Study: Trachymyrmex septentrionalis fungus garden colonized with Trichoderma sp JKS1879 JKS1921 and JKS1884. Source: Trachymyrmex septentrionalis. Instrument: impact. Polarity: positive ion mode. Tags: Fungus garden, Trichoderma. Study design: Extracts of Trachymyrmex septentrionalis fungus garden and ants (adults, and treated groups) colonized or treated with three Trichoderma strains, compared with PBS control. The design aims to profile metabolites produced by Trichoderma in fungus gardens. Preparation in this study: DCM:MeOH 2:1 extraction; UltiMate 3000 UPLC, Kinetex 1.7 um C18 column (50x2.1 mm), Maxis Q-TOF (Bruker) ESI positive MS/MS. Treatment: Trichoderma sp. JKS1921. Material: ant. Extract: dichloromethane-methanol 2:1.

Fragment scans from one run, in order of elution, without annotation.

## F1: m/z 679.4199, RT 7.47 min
184.0752,"999"
679.4189,"295"
185.0784,"63"

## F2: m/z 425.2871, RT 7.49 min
425.2864,"999"
161.1372,"213"
173.1001,"185"
109.1041,"152"
145.1057,"144"
237.1665,"143"
105.0753,"142"
157.1050,"135"
159.1206,"133"
202.1124,"132"
210.1388,"127"
279.2105,"126"
191.1153,"114"
145.0594,"102"
189.0916,"94"
201.0921,"94"
149.1364,"93"
289.1883,"93"
99.0697,"88"
171.0831,"87"
137.1328,"84"
161.0978,"83"

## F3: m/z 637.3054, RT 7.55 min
581.2423,"999"
337.0232,"526"
525.1788,"500"
393.0847,"486"
582.2454,"312"
637.3054,"197"
526.1819,"158"
147.1205,"149"
469.1180,"123"
239.0477,"85"
394.0881,"78"
338.0265,"66"
583.2495,"64"
295.1087,"34"
189.1655,"32"

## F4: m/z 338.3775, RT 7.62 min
338.3779,"999"
184.0747,"52"
336.3586,"50"
224.1355,"45"
336.2535,"44"
99.0472,"42"
172.0898,"42"
97.1069,"37"
191.0980,"31"
217.1624,"31"
282.2837,"31"
151.1219,"31"
184.9876,"28"
140.1481,"27"
145.0470,"27"
234.0773,"26"
194.1933,"25"
276.2815,"25"

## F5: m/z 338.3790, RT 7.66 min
338.3751,"999"
111.1242,"82"
116.1121,"36"
336.1978,"32"
109.1074,"31"
308.8889,"31"
312.3216,"30"
98.0649,"27"
135.0151,"27"

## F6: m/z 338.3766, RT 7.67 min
338.3770,"999"
184.0730,"94"
331.2149,"59"
224.1219,"46"
98.9902,"41"
225.1264,"39"
336.3597,"29"
135.1190,"28"
237.1164,"26"
332.2216,"26"
191.1414,"25"
279.1528,"25"

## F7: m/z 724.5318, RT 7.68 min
337.2717,"999"
540.4737,"806"
413.2489,"659"
184.0745,"624"
664.4704,"459"
146.9846,"422"
541.4846,"333"
204.0883,"292"
665.4772,"247"
338.2778,"241"
227.1283,"215"
269.1887,"193"
388.2635,"158"
185.0782,"150"
109.1066,"136"
340.2494,"130"
212.1648,"129"
186.0809,"120"
625.9033,"117"
414.2521,"116"
95.0900,"100"
208.2036,"97"

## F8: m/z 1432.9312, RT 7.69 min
1432.9365,"999"
682.6352,"20"
1042.6725,"16"
723.5557,"13"
184.0773,"10"
683.6487,"9"
942.6631,"6"
752.5254,"6"
1043.6792,"6"
1430.7458,"6"
339.3047,"5"
1430.2937,"5"
684.6473,"5"

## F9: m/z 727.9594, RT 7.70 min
184.0746,"999"
727.9579,"503"
337.2728,"297"
413.2484,"199"
301.2098,"117"
368.2542,"99"
338.2718,"93"
541.4754,"80"
625.8876,"73"
665.4670,"67"
453.3045,"62"
587.4967,"61"
666.4737,"55"
339.2845,"55"
212.1685,"45"
388.2628,"45"
725.5607,"37"
227.1293,"35"
547.4124,"33"
532.8327,"32"
671.3798,"32"
312.3667,"32"

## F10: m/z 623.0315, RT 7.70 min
623.0318,"999"
540.0048,"940"
477.9879,"383"
558.0175,"322"
475.9914,"206"
455.9866,"194"
393.9698,"185"
415.9725,"123"
413.9757,"111"
541.0057,"107"
331.9534,"94"
351.9595,"73"
457.9846,"67"
289.9450,"49"
478.9843,"48"
373.9623,"43"
353.9535,"37"
269.9362,"37"

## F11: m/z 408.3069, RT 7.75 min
173.0986,"999"
191.1088,"794"
393.3123,"180"
175.1145,"139"
213.1254,"104"
189.0950,"93"
215.1450,"91"
241.1597,"74"
161.0983,"51"
121.1067,"50"
281.1898,"49"
267.1757,"45"
145.1032,"45"
98.1123,"43"
225.1260,"42"
389.3729,"37"
228.1384,"36"
375.3011,"36"
158.0814,"35"
163.1146,"35"
107.0875,"34"
158.0523,"34"

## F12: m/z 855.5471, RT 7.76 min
855.5428,"999"
669.4211,"289"
599.5081,"282"
483.2932,"254"
395.2373,"235"
297.1648,"176"
283.0208,"128"
210.1141,"114"
109.1082,"112"
581.3641,"99"
263.2361,"94"
284.0236,"93"
184.0755,"89"
105.0769,"88"
442.3485,"85"
582.3566,"77"
285.1791,"76"
208.0012,"73"
563.3398,"70"
245.2274,"66"
339.2924,"65"
337.2701,"64"

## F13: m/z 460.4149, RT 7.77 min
151.0780,"999"
149.0624,"987"
163.0784,"708"
460.4130,"680"
177.0938,"277"
443.3841,"229"
159.0804,"220"
103.0601,"211"
123.0446,"183"
145.0678,"161"
150.0682,"161"
131.0552,"123"
164.0787,"110"
195.1410,"94"
152.0839,"84"
355.2232,"82"
137.0604,"77"
174.1041,"67"
145.1063,"62"
173.1029,"60"
175.1473,"57"
166.0947,"56"

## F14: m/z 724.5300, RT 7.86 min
337.2744,"999"
184.0761,"559"
540.4744,"288"
146.9853,"250"
585.5168,"247"
542.4927,"238"
339.2881,"230"
338.2770,"226"
388.2531,"148"
664.4640,"140"
269.1856,"135"
263.2424,"126"
135.1217,"117"
121.1027,"96"
206.1853,"96"
667.4923,"89"
587.5062,"86"
270.2173,"85"
541.4842,"79"
214.1225,"74"
722.5258,"74"
123.1206,"72"

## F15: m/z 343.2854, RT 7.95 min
184.0755,"999"
208.2063,"545"
206.1925,"259"
209.2113,"81"
341.3940,"71"
125.0040,"52"
185.0745,"49"
340.3922,"49"
207.1917,"34"
108.0853,"32"

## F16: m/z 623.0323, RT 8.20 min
623.0335,"999"
540.0060,"953"
477.9894,"369"
558.0163,"305"
393.9690,"207"
475.9934,"201"
455.9880,"188"
413.9760,"156"
415.9734,"128"
541.0081,"123"
331.9535,"99"
351.9590,"71"
289.9457,"66"
457.9815,"60"
620.7063,"59"
290.9256,"49"
353.9537,"48"
373.9631,"48"
333.9488,"43"
329.9602,"40"
559.0209,"40"
287.9476,"40"

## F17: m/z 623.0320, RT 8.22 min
540.0051,"999"
623.0315,"920"
477.9875,"391"
558.0170,"338"
393.9702,"209"
475.9929,"206"
455.9868,"205"
415.9725,"153"
413.9756,"129"
331.9534,"124"
541.0098,"112"
351.9609,"71"
289.9430,"69"
353.9560,"52"
457.9840,"50"
287.9472,"44"
329.9572,"44"
478.9910,"43"
290.9285,"43"
395.9640,"40"
373.9609,"36"
245.9380,"36"

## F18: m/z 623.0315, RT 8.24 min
540.0062,"999"
623.0320,"979"
477.9888,"433"
558.0167,"345"
393.9699,"257"
475.9928,"224"
455.9869,"203"
413.9767,"146"
415.9718,"139"
541.0082,"118"
331.9531,"106"
351.9594,"100"
457.9809,"73"
289.9437,"66"
620.7075,"54"
353.9542,"53"
269.9387,"51"
290.9274,"46"
478.9861,"45"
329.9576,"44"
287.9462,"44"
395.9697,"43"

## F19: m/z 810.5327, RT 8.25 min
184.0740,"999"
368.2521,"855"
453.3072,"603"
808.5576,"522"
269.1850,"415"
625.5142,"239"
340.2575,"209"
212.1642,"175"
776.4861,"138"
151.1158,"132"
201.0375,"129"
626.5252,"120"
666.4462,"113"
339.2878,"106"
313.1259,"106"
454.3148,"102"
537.3422,"98"
213.1666,"89"
222.0840,"88"
127.1164,"87"
133.1060,"85"
270.1978,"82"

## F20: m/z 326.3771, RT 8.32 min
326.3779,"999"
184.0757,"89"
211.2087,"33"
306.3294,"31"
267.1151,"29"
324.3287,"24"
310.3006,"24"
224.9749,"23"
269.1346,"23"
256.2711,"22"
285.3477,"22"
111.1202,"21"
284.3337,"21"
178.1606,"21"
215.0742,"21"
245.1306,"21"
280.0978,"20"

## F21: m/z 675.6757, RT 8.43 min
184.0752,"999"
338.3412,"741"
303.3048,"314"
340.3900,"305"
321.3145,"227"
339.3443,"154"
149.1330,"130"
184.1686,"127"
212.2012,"82"
205.1972,"77"
282.2771,"77"
121.1050,"69"
111.0864,"68"
304.3069,"66"
97.1070,"62"
203.1063,"61"
111.1194,"61"
135.1148,"61"
198.1856,"60"
322.3288,"59"
254.2516,"58"
181.1650,"57"

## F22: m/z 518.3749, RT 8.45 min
361.1919,"999"
417.2555,"327"
305.1285,"307"
362.1951,"256"
473.3180,"105"
418.2559,"91"
249.0707,"66"
306.1357,"58"

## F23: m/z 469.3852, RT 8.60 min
469.3856,"999"
466.5347,"117"
467.5394,"55"
467.5063,"28"
213.2463,"13"
120.0844,"12"
98.0667,"12"
214.2598,"11"
225.1231,"11"
357.1961,"11"
150.8146,"11"
195.0810,"11"
123.1159,"10"
182.1926,"10"
117.0403,"10"
140.1511,"10"
193.0598,"10"
467.3593,"10"
300.3234,"9"
282.1543,"9"
311.2965,"9"
210.1539,"9"

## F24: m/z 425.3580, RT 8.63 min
425.3592,"999"
338.3810,"185"
356.3843,"134"
272.2963,"101"
423.4727,"67"
95.0932,"60"
109.1071,"58"
209.0850,"58"
300.3192,"56"
380.4288,"54"
358.3990,"47"
175.1101,"45"
408.4591,"44"
322.2177,"42"
382.3371,"42"
313.3399,"41"
339.3729,"41"
114.0959,"40"
133.1093,"39"
158.0865,"39"
326.3180,"39"
324.3239,"39"

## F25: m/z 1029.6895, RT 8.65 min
941.5950,"999"
1029.6886,"643"
942.6079,"499"
629.3611,"446"
853.5189,"421"
795.5013,"337"
781.4876,"286"
699.4449,"281"
923.5986,"281"
755.4653,"265"
757.4799,"264"
943.6008,"252"
670.3940,"250"
613.3724,"247"
405.2231,"238"
683.4246,"237"
739.4816,"236"
335.2189,"232"
587.3427,"222"
557.3362,"218"
643.3884,"199"
782.4916,"195"

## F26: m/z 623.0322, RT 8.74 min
623.0313,"999"
540.0049,"959"
477.9880,"372"
558.0144,"308"
475.9931,"216"
393.9693,"211"
455.9863,"179"
415.9721,"143"
413.9738,"135"
541.0076,"125"
331.9530,"108"
620.7054,"97"
457.9803,"60"
351.9608,"55"
478.9888,"47"
329.9548,"45"
287.9494,"45"
289.9423,"44"
353.9519,"43"
559.0151,"42"
373.9615,"36"

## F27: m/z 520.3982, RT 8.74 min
250.1445,"999"
191.1073,"243"
296.1476,"233"
149.1002,"183"
251.1474,"180"
278.1417,"152"
270.3159,"119"
192.1113,"112"
232.1320,"99"
190.1250,"96"
209.1184,"81"
408.2761,"75"
279.1404,"67"
145.1048,"48"
163.1130,"48"
267.2666,"48"
208.0641,"46"
271.3264,"45"
297.1528,"42"
237.1066,"40"
268.3028,"38"
219.1044,"36"

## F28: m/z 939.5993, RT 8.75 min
939.5929,"999"
937.5796,"159"
184.0753,"80"
368.2570,"68"
277.2174,"59"
471.2325,"55"
527.3680,"51"
259.1698,"47"
472.2480,"47"
416.1747,"43"
127.1151,"37"
671.5186,"35"
808.6403,"35"
104.1127,"33"
700.5504,"32"
155.0872,"32"
270.1435,"31"
286.2354,"31"
369.2574,"30"
528.2994,"30"
936.8305,"30"
154.0837,"29"

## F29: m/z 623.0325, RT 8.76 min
540.0053,"999"
623.0311,"975"
558.0180,"360"
477.9888,"359"
475.9934,"231"
393.9708,"215"
455.9877,"200"
415.9730,"155"
413.9755,"136"
541.0109,"119"
620.7063,"118"
331.9519,"112"
351.9611,"85"
353.9554,"69"
457.9824,"55"
289.9415,"52"
395.9638,"46"
333.9494,"45"
478.9844,"44"
559.0228,"43"
373.9637,"42"
287.9496,"37"

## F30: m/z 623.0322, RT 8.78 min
623.0310,"999"
540.0049,"954"
477.9885,"390"
558.0151,"326"
475.9935,"212"
455.9869,"212"
393.9685,"200"
413.9739,"154"
415.9716,"147"
331.9532,"119"
541.0084,"114"
620.7061,"105"
351.9612,"69"
457.9835,"65"
353.9535,"53"
289.9445,"51"
395.9652,"47"
333.9491,"44"
290.9290,"43"
287.9467,"40"
329.9550,"37"
478.9842,"36"

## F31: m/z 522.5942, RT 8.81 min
522.5950,"999"
520.5788,"55"
296.3283,"43"
267.2684,"37"
270.3142,"37"
268.2967,"36"
239.2341,"28"
300.3279,"21"
284.3288,"19"
165.0825,"14"
269.3054,"14"
270.2856,"13"
254.2781,"13"
340.3845,"13"
272.3037,"12"
130.0535,"11"
191.1137,"11"
296.1501,"11"
297.1542,"10"
210.1880,"10"
271.3261,"10"
356.3838,"10"

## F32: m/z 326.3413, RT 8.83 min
326.3403,"999"
324.3249,"214"
282.3110,"70"
158.1556,"44"
184.0766,"36"
239.2472,"35"
100.0847,"33"
173.1429,"30"
228.2340,"29"
200.2019,"28"
284.3289,"28"
107.0940,"27"
144.1291,"27"
208.2105,"26"
173.1041,"23"
180.1728,"23"

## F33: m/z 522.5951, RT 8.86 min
522.5944,"999"
270.3147,"104"
268.2999,"75"
296.3275,"51"
239.2399,"42"
520.5751,"38"
267.2648,"29"
506.5601,"25"
284.3256,"23"
269.2880,"21"
285.3373,"20"
300.3209,"17"
356.3943,"17"
184.0744,"15"
95.0925,"14"
270.2787,"14"
279.1366,"13"
396.4205,"13"
149.0284,"13"
135.1229,"13"
198.1293,"13"
343.0997,"13"

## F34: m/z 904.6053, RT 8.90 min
453.3058,"999"
368.2531,"757"
454.3060,"366"
666.4135,"331"
270.2174,"316"
751.4736,"313"
286.2389,"210"
567.3509,"205"
268.2280,"169"
510.3297,"159"
752.4709,"153"
667.4211,"149"
340.2600,"139"
369.2573,"127"
212.1631,"118"
568.3823,"113"
438.3310,"111"
269.1905,"110"
187.1304,"110"
456.3420,"99"
568.3468,"88"
469.2736,"78"

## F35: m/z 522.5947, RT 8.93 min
522.5948,"999"
520.5789,"94"
270.3145,"82"
296.3328,"73"
268.3016,"50"
184.0749,"42"
271.3187,"41"
267.2712,"31"
239.2478,"29"
506.5611,"27"
284.3325,"20"
147.1181,"20"
354.4091,"19"
256.2997,"15"
109.1076,"15"
507.5493,"14"
370.3864,"14"
151.0809,"14"
491.3308,"14"
191.1061,"12"
344.9650,"12"
519.5262,"12"

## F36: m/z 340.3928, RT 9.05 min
340.3924,"999"
338.3410,"232"
320.3304,"57"
110.1013,"13"
270.2764,"12"
321.3346,"10"
300.2887,"7"
100.0815,"7"

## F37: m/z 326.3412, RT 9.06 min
326.3405,"999"
282.3154,"127"
324.3239,"50"
308.3331,"35"
283.3169,"28"
209.1278,"16"
97.1081,"12"
324.3587,"11"
268.1042,"11"
208.2076,"10"
227.0815,"10"
284.3346,"10"
109.1046,"10"
287.0889,"9"
219.0553,"9"
281.3103,"9"
166.1544,"9"
261.8841,"8"

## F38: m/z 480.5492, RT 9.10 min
480.5483,"999"
328.3562,"147"
282.2827,"43"
226.2158,"32"
256.2994,"30"
284.3352,"21"
478.5268,"18"
310.3358,"17"
356.3880,"16"
228.2692,"16"
243.2415,"15"
329.3687,"14"
338.3720,"13"
354.4047,"12"
283.2824,"11"
282.3185,"11"
281.2963,"11"
311.3110,"8"
310.3111,"8"
337.2519,"8"
198.1839,"7"
128.1152,"7"

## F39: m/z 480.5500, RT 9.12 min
480.5486,"999"
328.3564,"144"
256.3002,"35"
356.3884,"28"
329.3593,"20"
284.3334,"19"
226.2172,"19"
257.3027,"17"
282.2750,"17"
478.5303,"16"
198.1865,"14"
228.2696,"12"
281.2969,"10"
338.3766,"10"
340.3813,"9"
357.3938,"9"
173.0232,"8"
270.3080,"8"
282.3184,"8"
310.3528,"8"
339.3886,"8"
141.0923,"8"

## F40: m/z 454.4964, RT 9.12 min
300.3238,"999"
452.5172,"364"
301.3292,"196"
282.3132,"48"

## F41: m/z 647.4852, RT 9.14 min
559.3936,"999"
518.3923,"279"
560.3979,"269"
407.2773,"224"
211.0589,"206"
335.2539,"182"
209.1173,"180"
647.4913,"171"
303.1564,"158"
335.2205,"146"
313.2716,"136"
629.4709,"128"
378.2284,"118"
391.2456,"105"
463.3442,"105"
177.0917,"103"
519.3922,"96"
247.1333,"92"
198.0533,"89"
406.2191,"86"
317.2117,"75"
286.1437,"72"

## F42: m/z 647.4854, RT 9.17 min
286.1452,"999"
190.1238,"518"
378.2255,"478"
559.3968,"396"
304.1536,"394"
322.1653,"311"
519.3604,"247"
406.2232,"181"
245.1192,"178"
434.2878,"167"
462.2766,"163"
360.2142,"160"
263.1233,"158"
520.3674,"151"
350.1597,"114"
247.1252,"110"
207.1046,"105"
645.5073,"104"
379.2308,"100"
518.3496,"93"
305.1602,"87"
226.1185,"87"

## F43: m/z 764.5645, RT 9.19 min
764.5648,"999"
184.0745,"163"
623.5153,"36"
164.0094,"28"
624.5002,"26"
337.2710,"23"
584.5019,"22"
602.5083,"22"
627.5311,"20"
236.1518,"18"
109.1038,"17"
338.2887,"17"
426.2456,"16"
185.0749,"15"
203.1841,"13"
746.5402,"13"
121.1052,"13"
426.2081,"12"
221.1540,"12"
269.2257,"12"
149.1351,"11"
601.5087,"11"

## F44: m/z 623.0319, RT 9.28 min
540.0048,"999"
623.0325,"834"
477.9896,"364"
558.0178,"319"
393.9692,"238"
475.9912,"235"
620.7037,"222"
455.9894,"192"
413.9766,"138"
415.9715,"135"
331.9538,"132"
541.0104,"91"
351.9598,"85"
457.9834,"65"
289.9406,"64"
353.9536,"62"
287.9483,"53"
282.2778,"52"
292.9229,"42"
291.9398,"40"
391.9724,"37"
478.9792,"37"

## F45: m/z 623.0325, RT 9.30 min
540.0053,"999"
623.0323,"937"
477.9889,"457"
558.0161,"375"
393.9702,"281"
475.9913,"262"
620.7054,"259"
455.9861,"232"
415.9714,"148"
541.0092,"138"
413.9748,"133"
331.9534,"112"
351.9592,"110"
289.9431,"84"
290.9278,"66"
457.9811,"62"
287.9492,"57"
353.9561,"53"
395.9665,"53"
269.9397,"50"
282.2763,"49"
559.0179,"48"

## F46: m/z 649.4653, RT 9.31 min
649.4643,"999"
213.0753,"378"
647.4485,"311"
537.3364,"197"
589.4379,"149"
167.0709,"113"
477.3147,"110"
535.3223,"104"
195.0661,"101"
590.4473,"75"
423.1973,"68"
646.7191,"60"
231.0894,"60"
478.3234,"50"
378.2724,"49"
305.1735,"44"
536.3179,"41"
214.0760,"37"
340.3906,"37"
365.1914,"37"
425.2139,"36"
193.0566,"35"

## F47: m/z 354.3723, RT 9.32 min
354.3757,"999"
352.3574,"21"

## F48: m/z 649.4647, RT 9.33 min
649.4661,"999"
213.0765,"749"
647.4462,"370"
589.4381,"272"
195.0699,"200"
537.3348,"177"
305.1703,"133"
167.0703,"122"
477.3157,"103"
535.3307,"100"
211.0607,"85"
231.0855,"78"
423.1967,"60"
647.7223,"58"
632.6699,"51"
536.3199,"49"
646.7269,"47"
475.2959,"45"
250.1469,"44"
137.0622,"44"
590.4405,"43"
592.6747,"42"

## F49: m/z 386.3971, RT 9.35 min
284.3298,"999"
300.3255,"921"
282.3158,"823"
368.3877,"166"
285.3341,"164"
301.3285,"151"
283.3173,"150"
338.3774,"84"
267.2637,"48"
341.3526,"36"
268.2740,"34"
142.1595,"34"
296.3230,"33"

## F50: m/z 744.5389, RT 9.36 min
744.5408,"999"
184.0751,"334"
308.1483,"274"
684.5153,"241"
572.3875,"217"
601.5175,"168"
208.2081,"138"
633.4146,"103"
742.5166,"101"
262.1439,"101"
632.4036,"98"
602.5202,"84"
685.5246,"80"
234.1474,"77"
251.0909,"67"
244.1328,"67"
460.2631,"54"
570.3713,"50"
95.0925,"50"
236.2392,"49"
280.1469,"47"
164.0106,"46"

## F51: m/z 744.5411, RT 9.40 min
744.5388,"999"
184.0745,"363"
208.2054,"244"
601.5216,"242"
684.5197,"239"
742.5236,"185"
251.0933,"156"
632.4101,"109"
308.1486,"109"
685.5157,"108"
572.3909,"94"
309.1504,"78"
460.2635,"69"
290.1390,"67"
244.1338,"64"
262.1456,"56"
602.5260,"52"
603.5183,"50"
312.1398,"46"
546.5275,"46"
633.4100,"45"
265.2518,"40"

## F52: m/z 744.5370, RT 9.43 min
744.5372,"999"
184.0758,"905"
601.5172,"343"
603.5355,"245"
602.5269,"204"
337.2866,"164"
161.1326,"163"
433.3052,"155"
742.5350,"155"
308.1664,"135"
632.4108,"114"
658.4774,"106"
247.2423,"104"
280.1643,"99"
123.1212,"95"
741.5530,"92"
120.9736,"90"
276.2708,"90"
306.2709,"87"
682.4969,"84"
705.5107,"83"
684.5182,"80"

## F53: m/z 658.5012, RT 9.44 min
658.5027,"999"
546.3762,"261"
656.4901,"177"
434.2516,"85"
544.3623,"84"
547.3810,"58"
206.1945,"52"
227.0936,"37"
432.2370,"27"
545.3802,"26"
477.3264,"24"
390.2354,"22"
435.2499,"21"
548.3770,"20"
414.2218,"19"
105.0770,"18"
322.1274,"17"
336.3210,"16"
234.2134,"16"
151.1489,"15"
311.1949,"15"
288.1242,"15"

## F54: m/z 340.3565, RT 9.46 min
340.3560,"999"
322.3446,"133"
323.3472,"33"
98.1023,"22"
338.3406,"15"
97.1056,"9"
95.0921,"7"
109.1040,"7"
112.1155,"6"
228.2340,"6"
308.3315,"6"

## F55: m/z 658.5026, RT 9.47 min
658.5016,"999"
546.3756,"327"
434.2492,"131"
547.3744,"101"
656.4899,"37"
225.0766,"33"
206.1891,"30"
544.3490,"24"
416.2304,"22"
432.2424,"22"
500.4782,"21"
549.3449,"21"
141.1363,"20"
304.1176,"20"
435.2770,"19"
227.0857,"19"
124.0962,"18"
655.5214,"18"
187.1114,"17"
340.3471,"17"
189.1861,"16"
171.1187,"16"

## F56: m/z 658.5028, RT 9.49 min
658.5026,"999"
546.3792,"349"
206.1928,"132"
656.4836,"98"
547.3802,"96"
434.2443,"85"
416.2379,"76"
500.4797,"73"
197.0866,"58"
544.3564,"55"
655.4954,"52"
105.0716,"41"
432.2332,"38"
169.0522,"37"
304.1119,"37"
199.1034,"36"
375.3080,"36"
243.0992,"36"
655.5411,"36"
233.1133,"35"
432.2614,"35"
239.0413,"33"

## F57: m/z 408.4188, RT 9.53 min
408.4148,"999"
156.1442,"445"
157.1451,"212"
352.3968,"177"
284.3033,"110"
338.3672,"73"
380.3839,"71"
324.3258,"70"
214.2150,"61"
152.1279,"58"
241.8935,"56"
336.3209,"56"
140.1166,"55"
215.2169,"55"
321.3286,"55"
238.2387,"54"
151.1010,"54"
216.1246,"53"
191.1580,"52"
266.2905,"52"
156.1114,"51"
115.0775,"50"

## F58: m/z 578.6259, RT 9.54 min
576.6449,"999"
296.3338,"468"
284.3334,"466"
352.3961,"418"
270.3189,"405"
300.3272,"371"
324.3691,"371"
562.5879,"303"
562.6329,"249"
137.1338,"212"
301.3271,"212"
271.3320,"202"
326.3835,"201"
282.2769,"199"
295.3047,"197"
285.3351,"188"
563.6231,"178"
109.1084,"173"
323.2949,"169"
282.3155,"162"
147.0706,"160"
310.3434,"154"

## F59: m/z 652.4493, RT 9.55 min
495.2648,"999"
551.3261,"441"
439.2038,"300"
496.2661,"266"
607.3903,"169"
552.3297,"142"
440.2033,"92"
608.3895,"87"
383.1428,"55"
592.6836,"50"
649.7264,"41"
609.3970,"41"
650.6844,"38"
497.2757,"38"
648.7454,"37"

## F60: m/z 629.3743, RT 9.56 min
629.3708,"999"
354.4110,"20"
297.3251,"18"
458.4319,"15"
270.2517,"14"
454.4514,"14"
193.0756,"14"
372.2541,"14"
441.2164,"14"
355.0714,"13"
627.4482,"13"
571.5142,"12"
209.0799,"12"
272.9924,"12"
292.2138,"12"
609.6302,"12"
313.2751,"12"
390.2266,"12"
199.0921,"11"
249.1504,"11"
627.5330,"11"
